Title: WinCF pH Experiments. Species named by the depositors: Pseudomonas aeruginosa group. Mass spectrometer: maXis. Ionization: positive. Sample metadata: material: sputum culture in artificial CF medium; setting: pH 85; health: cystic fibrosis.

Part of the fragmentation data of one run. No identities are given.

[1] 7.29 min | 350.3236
107.0683|10
109.0665|16
109.1038|11
115.0865|13
118.0847|10
125.0004|12
127.0710|13
140.9865|13
171.0899|15
176.1184|7
179.1358|11
180.1082|10
184.0726|100
185.0739|10
224.9852|9
230.1355|12
231.1377|9
248.1433|11
249.1463|6
259.1116|9
261.9381|10
262.2503|9
264.2656|29
264.2996|11
264.9256|11
265.2690|9
266.2862|10
269.0049|8
287.2919|12
288.8607|7
292.3135|13
294.2164|9
307.2839|6
311.1953|12
348.3272|10

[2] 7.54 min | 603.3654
95.0869|8
107.9648|10
124.1193|12
153.1523|9
154.9780|10
168.0638|13
170.0487|10
179.0611|9
184.0729|14
185.0796|9
204.0925|12
249.0331|10
250.1102|9
253.1023|10
277.2200|12
293.2077|9
307.2173|9
311.2469|15
312.3181|8
313.1783|100
314.1782|23
315.1841|9
315.2335|9
322.2817|9
325.2716|10
331.2390|10
333.2354|10
349.2103|9
349.2755|12
361.2736|12
377.2697|9
425.4164|9
444.1788|9
505.3412|11
550.5140|9
600.4421|9

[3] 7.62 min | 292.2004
46.9179|2
103.0538|3
105.0703|7
109.0997|3
118.0418|7
119.0401|2
120.1195|2
122.0685|2
125.0535|2
131.0452|2
131.0885|2
132.9980|3
133.0646|54
133.0994|2
134.0666|9
137.0585|1
147.0355|3
147.0837|2
148.1293|2
154.9015|2
154.9881|3
159.0831|2
159.1784|3
161.0587|100
162.0631|14
163.0634|2
163.1503|2
179.0674|7
180.0718|3
191.1813|3
217.0920|2
222.0994|3
246.2214|2
262.2503|2
289.0466|2
290.2916|2

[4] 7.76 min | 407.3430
100.0781|4
122.1059|4
126.0336|4
141.1495|4
149.0236|5
151.0957|4
160.1154|4
184.0723|26
186.1308|4
195.1265|5
206.1598|4
216.1181|4
217.1421|5
239.0601|5
239.2292|5
250.2523|4
263.2076|5
264.2656|27
266.2736|8
270.0135|4
292.7933|4
293.3003|4
327.2255|4
335.3004|5
343.7795|4
343.9491|4
346.2385|6
347.2777|5
349.2102|7
361.8792|4
363.2115|4
373.6732|6
405.2650|7
405.3293|12
405.3824|5
407.3421|100

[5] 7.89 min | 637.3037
116.0736|15
155.1117|14
184.0738|25
188.0580|13
197.1024|14
224.0140|15
243.1243|14
267.1591|12
274.0914|12
283.2661|16
290.0812|15
295.1058|19
305.2450|13
313.1230|15
325.2203|14
327.1996|14
340.2020|13
359.2249|15
363.2658|16
373.2650|14
393.0824|27
393.1235|15
394.0854|13
456.2028|13
459.9551|14
495.4053|13
495.4655|22
525.1804|32
526.1738|14
527.1912|13
580.7050|13
581.2375|100
581.3291|15
582.2509|64
583.2492|21
637.3029|36

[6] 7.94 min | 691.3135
133.0830|15
142.0271|11
177.1119|10
184.0724|100
185.0747|12
186.0793|11
189.0329|10
219.0767|12
224.0325|11
238.7376|12
242.2796|11
254.2555|12
266.1861|10
295.2065|11
319.3345|12
321.2733|14
322.2146|10
325.2115|11
326.2735|13
328.1936|14
335.2605|11
337.2215|24
378.1207|16
425.3315|11
431.2510|10
438.1139|12
443.3217|14
547.5348|10
548.5958|15
550.4820|14
550.5206|17
551.5069|10
559.2058|11
578.4432|12
630.4432|10
691.3090|35

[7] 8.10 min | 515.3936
100.0762|6
125.0981|6
140.1430|5
163.0896|4
173.0824|6
177.1093|5
189.1067|5
207.1286|6
251.1304|7
254.2459|5
255.8141|7
256.2848|5
257.2404|5
259.2368|6
260.0439|5
261.0739|5
275.2715|9
276.9858|6
284.2513|6
319.2954|6
321.2020|5
327.1182|5
333.1953|5
335.3005|5
366.0317|4
367.3144|5
375.1926|5
376.7652|6
395.3387|5
449.3478|4
467.4212|4
478.3136|7
499.8881|5
513.3792|6
513.4337|5
515.3914|100

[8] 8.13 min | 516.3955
104.1131|22
124.9983|19
135.1088|18
148.0814|25
149.1403|25
155.0133|27
165.0886|18
179.0352|18
180.9499|14
184.0811|22
184.9857|30
213.1219|15
257.1418|28
259.2819|18
263.1950|19
277.2211|17
292.1478|20
301.1413|15
301.1827|36
333.2584|18
340.2913|17
344.9825|21
348.3579|19
354.1808|16
359.2038|24
367.3453|23
394.3478|16
395.3629|22
397.2822|21
438.2101|18
455.5595|22
473.2846|15
514.3962|19
514.4278|23
514.4909|21
516.3976|100

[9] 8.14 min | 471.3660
88.0264|5
94.9922|5
96.0919|6
103.8758|4
109.9861|5
118.0871|4
123.1162|7
133.0853|4
135.0878|4
135.1201|4
137.0028|4
140.1430|6
185.1233|6
185.1547|6
186.1552|4
210.1403|5
215.1082|5
244.2637|5
251.0453|5
301.1513|8
306.1238|5
311.2414|4
331.2145|7
335.2022|4
339.2832|4
357.3033|5
368.2292|5
380.2533|4
410.2261|5
427.2973|5
452.4755|4
454.4099|5
468.4583|5
469.3010|4
469.3352|4
471.3667|100

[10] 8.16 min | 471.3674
116.0738|9
123.0235|12
124.0928|16
133.0851|12
138.9054|10
143.1044|10
143.9808|14
144.0786|11
161.0195|11
172.9017|9
175.1411|12
177.1672|10
181.1286|11
185.0879|9
189.1310|9
193.0824|10
217.1945|9
219.1293|10
221.2323|11
251.2498|12
287.1740|9
296.2075|17
296.9778|11
298.2225|10
305.2836|9
315.1527|12
337.1224|9
359.1990|11
362.1322|10
396.2754|13
411.3496|9
414.2736|9
417.2607|12
427.3131|11
435.3134|9
471.3659|100

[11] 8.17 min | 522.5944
98.9850|14
111.1187|11
119.0848|12
140.0663|14
147.1102|12
174.1245|13
181.0885|11
184.0752|9
185.0798|11
186.0763|12
192.1720|10
198.0526|10
214.1964|11
251.0923|12
254.2519|12
267.2830|11
268.2946|10
269.8924|11
270.3105|9
282.3172|11
283.1160|11
286.2992|11
296.3204|14
328.1931|9
329.2130|10
341.3032|12
351.2754|10
372.2792|11
383.3562|13
392.3677|9
406.3276|14
425.4579|10
466.5227|9
478.3607|9
520.3630|10
522.5951|100

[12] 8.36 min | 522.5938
98.9795|9
116.1124|7
123.1153|7
125.1270|8
130.0461|7
140.0629|12
140.1429|8
155.0098|8
155.1789|10
173.0718|7
173.1529|9
207.2143|6
252.2751|7
253.8561|10
262.1830|7
264.2599|8
270.2520|11
274.1085|9
278.2509|7
280.1541|9
301.1512|7
324.3159|7
326.2051|7
350.3748|9
369.3820|7
387.9628|7
393.4043|7
422.3480|7
425.4031|14
426.3978|6
464.5418|7
473.3487|7
494.4850|7
518.5242|7
520.4406|7
522.5973|100

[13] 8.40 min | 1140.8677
184.0725|13
186.0761|10
218.9173|12
254.1153|10
286.3053|14
308.2914|10
466.2260|12
483.5346|11
499.2203|10
634.6609|11
678.5451|9
682.7145|14
724.4793|11
734.5942|15
735.5912|10
741.5443|23
742.6868|11
751.5156|10
755.2038|10
756.5417|13
758.5615|19
760.5865|14
778.2707|9
780.3682|10
780.5445|51
781.5553|36
782.5651|100
783.5695|19
783.6859|17
783.9873|11
784.5772|22
785.5925|13
808.5713|12
811.6094|10
831.6822|11
839.6416|10

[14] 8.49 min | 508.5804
97.0645|10
98.9813|14
125.0000|8
133.0919|11
138.0609|16
151.1125|9
154.0392|10
157.1335|8
169.1143|8
254.2612|8
254.2834|7
255.1748|7
256.2634|14
257.2716|13
267.1528|11
268.2423|8
268.3041|9
278.1973|8
282.3102|16
284.2976|10
308.2950|8
322.2495|11
331.3151|14
355.2839|10
381.9055|8
411.3613|10
425.1132|9
452.3899|10
454.3580|10
456.3770|8
462.3713|8
462.4012|10
492.5562|16
494.5459|8
502.8065|8
508.5808|100

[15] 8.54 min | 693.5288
51.0460|10
110.9052|14
125.0003|9
138.0564|11
154.0518|9
177.1171|12
184.0732|100
185.0773|9
186.0804|10
204.0816|10
233.1257|9
287.2484|13
287.3124|13
299.0781|11
299.2053|10
309.2805|12
313.2679|13
333.2106|10
338.2587|10
363.2480|10
366.1342|15
423.2552|10
479.2702|9
487.1570|10
518.4969|15
521.2979|9
532.5084|13
538.5804|12
549.5362|10
550.5272|17
551.5053|10
551.5402|11
552.5195|10
553.5265|13
691.6522|11
693.5195|45

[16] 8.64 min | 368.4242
85.9517|5
96.0897|6
111.0453|10
112.0972|7
121.0383|7
121.1039|6
121.8708|6
123.0409|7
125.1312|5
131.0815|5
137.1305|5
143.0804|6
147.1245|9
149.1300|6
167.0732|7
178.0438|7
179.1462|7
184.0742|14
192.1828|5
195.0816|10
244.2631|8
256.2555|3
264.2682|7
264.3110|5
266.2827|7
270.2808|8
275.2741|6
284.1132|8
284.2875|7
293.2928|4
313.3236|4
324.3227|6
351.0813|6
366.2775|8
368.4259|100

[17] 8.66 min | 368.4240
95.0811|6
98.1051|7
107.0825|7
109.1027|6
124.1104|4
127.1134|6
135.1128|6
139.0739|5
145.1061|4
148.1194|8
151.0757|10
161.1307|6
166.0636|5
184.0754|24
185.0822|5
206.0594|7
207.1708|5
215.1834|11
220.1128|7
221.1906|4
264.2675|10
265.2739|6
266.2814|7
284.3041|6
292.1398|5
292.3130|5
296.3268|6
306.9281|6
310.2208|8
324.3179|7
327.2426|5
328.2610|5
332.3105|10
349.3625|6
366.2702|4
368.4240|100

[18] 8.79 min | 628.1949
129.1025|7
140.0675|6
144.0786|7
167.0537|14
167.1428|7
223.0646|66
224.0666|10
224.9286|8
225.0412|16
225.0656|8
252.2749|7
281.0512|11
282.0528|7
285.0081|27
286.0137|15
287.0083|9
297.0854|11
299.0618|41
300.0637|7
301.0572|12
334.3072|7
355.0696|100
356.0696|53
357.0668|18
359.0326|21
360.0252|8
361.0236|16
371.0983|19
372.0956|10
373.0945|11
375.0853|12
382.0303|7
414.3506|7
429.0876|11
430.1449|8
431.0854|15

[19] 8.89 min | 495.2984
109.0998|4
129.1477|4
133.1036|5
140.0676|4
151.1519|5
152.0673|5
156.0840|4
182.1173|4
184.0754|5
197.1307|4
205.1137|5
255.2373|5
255.2801|3
267.1955|4
270.2772|4
273.2962|5
286.3160|4
294.1689|4
298.3155|4
334.3146|10
344.4210|4
363.1966|5
405.2169|4
409.2804|4
419.3019|4
432.3123|4
434.3025|3
449.0611|4
454.5198|6
478.5220|6
492.4003|11
493.3143|4
493.3535|4
493.4086|8
493.4726|4
495.3006|100

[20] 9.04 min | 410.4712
109.1001|27
110.1006|8
115.0758|13
132.1016|24
133.0828|7
135.0021|13
137.1259|13
139.1163|12
147.0764|15
151.1561|12
171.0041|19
184.0718|29
185.0761|19
186.2228|11
189.0161|8
190.0177|11
214.2458|8
242.2723|10
242.2780|8
242.2898|15
249.0113|9
264.2679|15
265.2659|9
267.2699|12
284.0966|8
310.3332|11
316.2298|7
334.3142|10
351.3013|8
357.4191|7
365.3506|7
366.3657|10
367.2185|7
408.3594|9
408.4430|8
410.4733|100

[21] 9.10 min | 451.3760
110.1009|48
167.1046|50
177.1623|45
182.0585|26
198.2237|31
209.1189|54
210.7749|43
212.2406|62
226.1470|39
226.2553|100
230.2532|79
240.2666|45
243.2212|28
254.2366|35
254.2838|98
258.2881|100
263.2336|46
267.3064|33
277.2111|49
282.3156|43
286.3097|43
298.2734|40
301.1481|62
304.0908|35
313.2086|62
330.2569|46
354.3490|34
358.2850|41
366.4100|44
384.7594|27
392.4041|47
405.2975|49
415.3676|33
436.4870|82
437.4984|39
449.4915|37

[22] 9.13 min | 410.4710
57.9481|3
109.0999|13
113.0698|4
114.0718|7
124.9982|6
131.8842|4
132.1040|5
134.0986|5
139.1143|6
151.1472|3
153.1208|5
174.1475|4
184.0712|8
185.2209|4
186.0442|3
186.2232|5
187.2227|4
214.2492|3
230.1070|6
242.2854|6
243.1623|6
245.0287|3
245.1314|5
251.3102|5
264.2602|4
267.1016|3
268.2594|6
270.3209|5
271.3153|5
301.1412|6
307.2149|4
352.3648|4
365.1198|6
371.2835|3
408.1436|3
410.4705|100

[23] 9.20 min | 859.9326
126.0580|4
184.0744|21
185.0774|4
186.0766|6
204.0902|4
232.1284|4
260.2170|4
283.0219|5
325.2044|4
343.3412|5
376.2483|5
383.3178|4
399.3208|4
459.8285|6
477.2057|4
480.9648|5
483.5424|4
497.4423|4
501.3824|4
518.9455|4
519.1085|5
520.5018|4
520.5769|4
522.5972|100
522.6908|5
522.8334|4
523.5988|60
524.6015|12
525.5947|8
539.5731|4
543.3983|5
555.4610|5
681.5119|5
712.5143|5
823.2847|4
857.7643|4

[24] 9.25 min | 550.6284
99.0764|14
121.1020|13
132.1033|15
133.0898|14
137.0912|11
141.1141|12
155.0873|13
157.1861|13
165.1266|20
165.1675|13
184.0700|19
202.1100|15
221.1172|11
240.1585|16
254.2521|13
255.2515|13
266.2411|12
282.3151|11
283.2500|14
284.2936|21
288.2937|15
296.1086|12
341.3476|13
351.2571|12
377.2126|12
406.3140|12
411.3929|22
418.3256|12
426.8986|18
492.5523|18
493.5487|18
506.4256|14
507.3757|12
509.3113|33
510.3469|12
550.6289|100

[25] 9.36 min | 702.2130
131.0521|6
138.0494|7
180.1109|7
184.0728|100
223.0663|12
249.7901|7
287.3123|6
297.0785|9
299.0620|12
307.3607|6
335.2128|6
337.2776|7
339.2895|10
340.2887|8
355.0710|11
356.0754|10
358.0737|11
363.1430|6
363.3059|7
364.2570|9
365.2766|6
371.1013|24
372.1065|15
373.0904|7
374.0812|6
418.3376|7
429.0899|9
430.0914|8
446.1223|10
503.1104|8
522.4921|10
561.5194|11
562.5306|6
563.5009|35
605.5477|8
606.5520|6

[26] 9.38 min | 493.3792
98.9879|10
106.0730|11
137.0700|12
155.0202|11
169.0885|8
170.1162|9
177.1168|9
185.0959|10
187.1460|10
199.0524|9
223.0898|10
242.2852|9
244.1358|9
254.2739|9
272.3075|10
294.3161|17
326.3016|9
399.3636|9
404.4563|10
405.3250|34
405.6965|10
406.3298|18
417.4391|12
433.3180|100
433.4157|9
434.3238|29
434.3618|9
435.3209|18
441.8362|10
451.3273|41
451.4265|10
452.3315|11
468.4650|11
475.4477|10
476.4884|8
491.3687|13

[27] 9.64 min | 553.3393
97.1036|7
127.0686|7
133.0886|7
140.0686|7
155.0086|7
156.1755|6
163.1450|6
268.2803|6
268.2994|11
281.0424|6
281.2457|7
282.3134|8
317.1492|6
336.6549|7
372.3554|7
401.2126|9
411.3837|10
414.3539|7
441.2115|19
455.4897|7
487.2613|6
492.5553|22
493.5504|15
495.5894|7
497.2793|100
498.2836|33
499.2909|10
510.5615|10
515.2742|6
516.2849|7
533.5674|7
550.4067|7
550.6319|40
550.6982|7
550.7612|6
551.6335|28

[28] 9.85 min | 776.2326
110.0987|7
116.0482|5
124.0893|6
133.0820|5
164.0111|8
184.0732|100
184.1159|8
190.8299|7
230.2575|5
248.2594|5
249.1403|6
260.2906|6
293.2132|6
295.2985|6
297.0808|9
301.1492|8
337.2723|6
339.2831|5
355.0686|20
355.1568|6
356.0732|9
357.0692|8
359.0449|6
362.3103|5
371.1010|5
372.0948|7
385.2816|6
387.3014|6
388.2604|6
438.5028|10
481.5082|5
522.5941|21
522.6604|6
523.6003|8
633.5786|6
721.4772|5

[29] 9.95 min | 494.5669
124.1131|7
137.0589|8
151.1458|9
177.1121|8
178.1268|8
184.0757|7
196.1276|7
205.0429|8
221.2122|8
225.0395|8
235.1458|9
254.2841|20
258.2825|7
264.2668|7
268.3037|7
282.2812|13
282.3181|7
284.2968|8
297.0368|7
308.3210|9
320.3018|6
394.3992|9
395.7425|7
397.3852|15
405.3216|7
431.3878|8
437.4282|8
451.3903|14
453.4047|11
461.4211|7
471.7162|9
478.5386|16
480.5042|9
492.2782|8
492.5485|9
494.5650|100

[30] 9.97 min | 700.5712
111.1168|2
124.0864|2
124.9980|6
159.0081|2
166.0964|3
177.1145|2
179.1759|2
184.0730|100
185.0781|4
217.1373|2
252.2723|4
252.2973|2
264.2694|25
265.2741|8
273.8618|2
282.2762|3
283.2785|4
339.2862|5
340.2921|3
355.0749|2
369.3475|2
379.2733|2
417.3994|2
446.4241|2
472.7782|2
480.5332|2
481.3092|3
491.5027|2
504.5179|2
510.5566|2
520.5068|4
521.5061|3
561.5331|2
662.4269|4
682.5593|2
683.5776|3

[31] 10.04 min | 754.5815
146.9796|19
149.1329|15
151.1461|13
165.1687|12
167.0403|14
179.1814|13
184.0721|100
221.2327|15
223.1676|12
243.2157|13
246.2281|13
263.2393|28
277.1745|12
281.2466|13
316.2694|12
335.2580|18
335.3115|13
337.2724|93
338.2762|17
339.2863|42
373.1549|13
377.2828|13
391.3208|12
397.2720|12
480.5167|16
573.4828|24
599.5033|46
599.6211|12
600.5024|43
617.5128|60
618.5297|30
619.5097|14
656.5566|12
697.4729|13
698.4796|13
752.7788|18

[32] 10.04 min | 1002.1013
242.2085|3
255.2105|4
269.1390|3
324.8748|3
371.1494|3
380.1179|3
389.3268|3
424.4179|3
470.2060|3
480.5073|3
480.9257|3
501.3470|3
505.4232|3
510.5647|4
513.2108|3
519.4756|3
521.3822|5
521.5370|3
522.0955|3
522.3948|7
522.4518|4
522.5988|100
522.6722|3
522.7313|3
523.3828|3
523.6017|33
523.6996|3
524.5978|13
525.1496|5
535.4257|3
538.7056|4
573.4821|3
577.4924|3
658.5240|4
783.5611|3
795.5472|3

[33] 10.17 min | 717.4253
99.0744|8
113.1394|7
135.1153|9
146.0465|8
161.1305|9
164.0045|9
177.1090|7
181.1137|7
182.1574|8
184.0736|60
185.0717|7
216.9339|10
239.0875|7
243.1350|14
247.2424|11
264.2680|8
283.1862|7
303.1653|8
313.3345|9
321.1980|9
328.9750|7
364.1659|8
369.2326|8
420.2430|10
497.2790|100
497.3539|9
498.2815|37
510.5659|10
511.5586|8
536.5186|8
538.3125|8
575.4998|40
576.5076|20
577.5139|20
715.6208|10
717.4224|35

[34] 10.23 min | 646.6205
107.0842|11
108.0725|9
111.0918|8
113.0635|8
121.1043|8
160.9693|9
166.0988|7
170.1608|9
175.1125|7
225.1795|8
241.2134|8
259.1313|7
259.2913|7
262.2545|10
263.2626|9
264.2685|100
265.2663|18
266.2835|8
273.2636|7
282.2785|23
282.3445|7
283.2882|8
286.3096|7
317.1892|8
323.3111|8
333.1820|7
410.3432|8
411.3746|8
507.3915|7
508.6549|7
522.5999|7
588.4832|7
628.4637|7
632.6365|7
644.6036|12
644.6796|7

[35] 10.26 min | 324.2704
99.0151|7
100.0271|9
119.0870|7
127.0554|7
127.1114|7
146.0658|8
167.8065|3
185.8839|5
196.1188|7
204.1752|6
233.1530|9
233.8911|6
238.1879|7
249.0963|8
279.1467|4
284.2879|4
286.3091|6
322.2142|4
322.3034|3
324.2713|100

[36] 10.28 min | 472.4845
104.9698|11
134.0658|11
162.0550|8
167.1502|8
193.0103|9
203.0317|9
211.1783|13
213.1006|11
223.1994|11
230.2508|10
244.2628|24
245.2709|27
249.1490|12
258.2766|11
269.3076|8
273.0589|9
287.1683|10
303.0885|9
307.2241|8
315.2615|9
317.1703|11
320.3023|9
329.1979|9
354.3886|9
375.3531|8
393.4110|9
424.4449|10
425.3381|9
431.3156|8
455.4386|9
457.5068|11
469.5135|37
469.5455|10
470.3658|13
470.4399|15
472.4870|100

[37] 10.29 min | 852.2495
167.0710|9
223.0671|28
267.0019|8
286.0057|11
297.0820|14
298.0855|9
299.0610|20
301.0698|12
341.0189|11
355.0682|74
356.0708|28
357.0666|30
359.0266|17
360.0214|9
365.2219|8
371.1007|100
372.1002|29
373.0878|11
373.1098|19
374.1075|13
415.0330|9
416.0380|10
429.0908|37
430.0901|16
431.0890|22
445.1159|23
446.1190|10
447.1167|10
466.5347|21
503.1160|9
505.1993|8
510.5591|9
511.5626|9
676.6786|9
794.6049|8
850.6649|9

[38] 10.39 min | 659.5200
110.0713|7
122.0991|7
123.0895|7
124.0858|45
168.1103|7
191.0685|6
211.1467|7
213.1182|7
224.2372|8
231.1295|6
263.2328|6
282.2763|6
283.2629|6
288.1987|7
291.1895|7
291.2369|7
301.3127|6
305.9749|8
311.2687|9
321.2428|6
354.2692|6
372.2904|6
373.2823|7
433.1963|6
502.4945|6
510.5586|15
614.4435|7
617.6010|7
620.5388|6
656.4952|10
656.5901|9
657.2833|8
657.5113|10
657.5992|11
657.6614|8
659.5223|100

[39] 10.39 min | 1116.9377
202.1096|10
203.1310|13
258.2897|8
261.1760|9
284.9985|10
288.3573|8
342.8653|8
439.1660|7
443.2368|7
458.2133|7
459.4268|12
465.3337|7
468.5423|15
481.2731|7
482.1806|7
509.4068|8
510.5613|100
510.7356|7
511.3603|7
511.5619|54
512.5635|10
514.7370|7
517.2972|9
522.6012|17
522.6548|7
523.7142|8
524.4559|7
524.5015|8
538.5777|7
576.6265|8
576.9989|9
581.5869|7
615.5922|7
742.5677|9
915.5859|8
982.6182|7

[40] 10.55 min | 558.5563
110.0816|10
111.1143|9
125.0910|11
125.1333|11
157.1557|10
161.0721|14
166.0997|19
176.0626|11
221.1432|13
239.2407|11
253.2670|11
256.2632|10
264.2680|26
264.3038|10
265.2750|42
265.3167|9
266.2578|10
266.2889|11
272.2809|10
277.1867|10
282.2776|12
284.2926|14
285.3338|12
300.2609|13
301.0985|11
311.2368|9
311.2982|9
312.2889|10
355.0662|10
360.2124|11
438.3994|9
538.5881|12
540.5412|11
555.5574|26
556.5586|30
558.5562|100
